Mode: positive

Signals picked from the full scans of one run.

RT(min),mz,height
18.69,253.849,3.5e1
18.69,337.811,3.3e1
18.69,407.761,2.9e1
18.69,126.969,2.7e1
18.69,223.985,2.4e1
18.70,380.836,9.4e1
18.70,149.023,2.6e1
18.70,359.822,2.4e1
18.70,140.951,5.5e1
18.70,491.735,4.8e1
18.70,223.060,4.3e1
18.70,408.764,2.9e1
18.70,146.956,2.9e1
18.70,297.867,2.5e1
18.71,117.962,5.0e1
18.71,138.967,3.0e1
18.72,139.962,9.2e1
18.72,385.833,7.1e1
18.72,298.854,4.6e1
18.72,300.866,4.3e1
18.72,183.958,2.8e1
18.72,374.839,2.4e1
18.73,357.821,2.5e1
18.73,343.889,2.5e1
18.74,281.047,4.4e1
18.74,401.739,2.9e1
18.75,297.080,6.7e1
18.76,258.876,6.1e1
18.76,489.749,6.1e1
18.76,388.832,5.2e1
18.76,345.901,2.6e1
18.76,381.836,5.6e1
18.76,403.749,4.3e1
18.76,338.814,3.9e1
18.76,163.939,2.3e1
18.77,341.810,5.9e1
18.77,339.814,5.6e1
18.77,223.064,3.3e1
18.77,399.747,2.5e1
18.77,112.955,2.3e1
18.78,406.744,3.2e1
18.78,376.832,2.6e1
18.79,382.836,9.0e1
18.79,384.836,8.2e1
18.79,147.940,7.2e1
18.79,149.934,5.6e1
18.79,256.852,3.3e1
18.79,481.715,2.4e1
18.80,340.812,3.8e1
18.80,257.849,3.7e1
18.80,103.960,3.3e1
18.80,163.961,2.3e1
18.81,138.970,3.1e1
18.81,407.751,2.9e1
18.81,100.959,2.3e1
18.81,118.944,4.9e1
18.81,144.964,3.3e1
18.81,135.944,2.6e1
18.82,126.969,2.4e1
18.84,344.807,4.8e1
18.84,335.809,2.4e1
18.85,380.835,6.9e1
18.85,403.742,2.9e1
18.85,188.975,2.7e1
18.87,256.852,3.5e1
18.87,223.981,2.7e1
18.87,137.963,5.3e1
18.87,298.083,2.3e1
18.88,338.808,2.8e1
18.88,363.814,2.7e1
18.89,343.811,5.6e1
18.89,125.965,4.9e1
18.89,259.854,4.6e1
18.89,337.815,3.2e1
18.89,462.733,2.6e1
18.90,298.858,3.3e1
18.91,341.811,6.0e1
18.91,381.835,5.0e1
18.91,300.859,4.4e1
18.91,147.953,3.7e1
18.92,380.837,7.0e1
18.92,342.811,5.6e1
18.92,118.943,4.4e1
18.92,453.747,2.3e1
18.92,117.960,3.7e1
18.92,188.972,2.7e1
18.92,285.842,2.6e1
18.93,281.047,5.2e1
18.93,246.861,3.6e1
18.93,388.838,3.4e1
18.93,376.829,2.6e1
18.93,345.896,2.4e1
18.94,142.989,6.3e1
18.94,346.803,2.7e1
18.94,404.731,2.3e1
18.95,491.739,4.2e1
18.95,253.851,2.4e1
18.96,357.825,2.6e1
18.97,339.810,5.3e1
18.97,378.835,4.6e1
18.97,387.828,2.4e1
18.98,256.855,2.5e1
18.98,338.815,2.4e1
18.99,146.958,3.1e1
19.00,342.804,4.7e1
19.00,344.816,4.1e1
19.01,144.962,3.8e1
19.02,156.965,2.7e1
19.03,147.942,7.4e1
19.03,485.733,3.6e1
19.03,387.837,2.5e1
19.03,381.834,4.9e1
19.03,183.961,2.9e1
19.04,336.813,2.3e1
19.05,337.813,3.2e1
19.05,155.968,3.1e1
19.05,407.745,2.6e1
19.06,489.733,4.9e1
19.06,486.732,3.0e1
19.06,347.811,2.7e1
19.07,298.075,2.6e1
19.08,342.810,5.0e1
19.08,149.932,4.8e1
19.08,117.958,3.5e1
19.08,261.854,2.5e1
19.09,142.987,6.7e1
19.09,258.875,4.1e1
19.09,336.818,3.0e1
19.09,343.811,5.4e1
19.09,135.939,3.7e1
19.09,185.985,3.2e1
19.09,492.737,3.0e1
19.09,411.750,2.6e1
19.10,139.962,5.8e1
19.10,147.950,4.9e1
19.10,195.912,2.3e1
19.11,491.728,3.9e1
19.11,259.853,3.9e1
19.11,359.821,2.7e1
19.11,446.740,2.4e1
19.12,386.836,5.8e1
19.12,340.811,3.4e1
19.12,377.837,2.9e1
19.12,360.828,2.5e1
19.14,344.804,3.8e1
19.14,146.955,2.9e1
19.14,454.736,2.5e1
19.14,259.858,3.2e1
19.14,135.943,3.1e1
19.15,386.840,5.1e1
19.15,156.970,2.6e1
19.17,380.836,7.6e1
19.17,100.957,3.2e1
19.18,281.048,5.2e1
19.19,130.963,7.9e1
19.19,381.830,3.8e1
19.19,177.052,3.7e1
19.19,361.825,2.5e1
19.19,336.818,2.3e1
19.20,147.943,7.3e1
19.20,144.960,4.1e1
19.20,344.810,3.9e1
19.20,298.854,3.1e1
19.20,357.816,2.4e1
19.21,491.740,4.1e1
19.21,378.839,3.2e1
19.22,382.834,7.2e1
19.22,146.959,2.8e1
19.22,300.858,2.7e1
19.23,142.958,6.0e1
19.23,387.825,2.4e1
19.24,448.758,2.6e1
19.24,183.961,2.4e1
19.25,339.809,5.6e1
19.25,343.811,4.7e1
19.25,490.750,3.0e1
19.25,149.026,2.8e1
19.26,386.833,5.0e1
19.27,149.933,4.6e1
19.28,139.959,4.1e1
19.28,183.964,2.4e1
19.29,161.968,4.7e1
19.29,339.814,4.0e1
19.30,135.940,4.0e1
19.30,381.832,3.8e1
19.31,147.939,7.2e1
19.31,118.945,3.1e1
19.31,138.969,3.0e1
19.31,246.860,2.4e1
19.32,144.963,4.3e1
19.32,378.838,3.2e1
19.32,156.965,2.5e1
19.33,341.814,5.3e1
19.33,377.839,2.5e1
19.34,125.964,4.4e1
19.34,388.832,3.2e1
19.35,380.839,5.1e1
19.35,379.837,3.6e1
19.35,140.949,3.1e1
19.36,159.963,4.8e1
19.36,338.810,2.7e1
19.36,142.962,5.2e1
19.36,118.941,3.2e1
19.37,385.836,4.6e1
19.38,344.807,4.3e1
19.38,149.019,2.3e1
19.39,486.732,2.3e1
19.39,156.969,2.3e1
19.40,159.967,4.3e1
19.41,185.989,3.7e1
19.42,223.065,3.8e1
19.42,149.024,2.8e1
19.43,382.841,5.1e1
19.45,188.976,2.6e1
19.45,163.965,2.4e1
